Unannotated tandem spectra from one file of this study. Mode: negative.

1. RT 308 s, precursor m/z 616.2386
[61.9842,100], [275.1027,6]

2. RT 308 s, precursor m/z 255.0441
[61.9864,100]

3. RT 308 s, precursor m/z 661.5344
[78.9568,2], [139.9980,1], [140.0046,2], [349.2280,1], [602.3387,1], [659.4194,1], [661.5251,100]

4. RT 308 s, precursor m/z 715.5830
[78.9518,24], [78.9593,50], [253.2099,24], [254.2200,74], [256.2260,24], [279.2253,100], [280.2390,74], [398.1562,21], [633.5153,50], [713.3276,50]

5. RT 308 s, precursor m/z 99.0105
[41.9982,17], [75.9578,17], [81.9519,100]

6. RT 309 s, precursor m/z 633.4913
[78.9531,1], [146.9600,1], [146.9702,1], [552.0102,1], [633.4979,100]

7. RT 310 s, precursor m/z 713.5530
[140.0063,2], [151.9978,2], [277.2058,1], [278.2135,2], [612.8519,1], [661.5035,2], [711.2908,1], [713.5601,100]

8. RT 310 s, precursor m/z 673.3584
[78.9544,14], [151.9909,14], [151.9995,100], [391.2188,14], [603.2929,12], [651.4169,12]

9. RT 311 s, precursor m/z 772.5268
[236.9780,3], [683.0308,3], [687.5336,36], [710.5052,6], [710.5388,13], [713.5302,6], [770.0701,3], [772.5249,100]

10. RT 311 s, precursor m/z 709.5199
[140.0113,8], [236.9888,8], [296.9500,8], [433.2387,8], [651.8323,8], [701.5321,9], [709.5182,100]

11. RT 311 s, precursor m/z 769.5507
[253.2168,5], [383.3913,4], [669.4409,4], [684.5024,10], [685.3799,5], [687.5414,100], [698.3774,4], [707.4983,10], [738.4263,4]

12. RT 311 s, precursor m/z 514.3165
[61.9865,100], [371.9103,1], [427.2933,3], [452.3270,2]
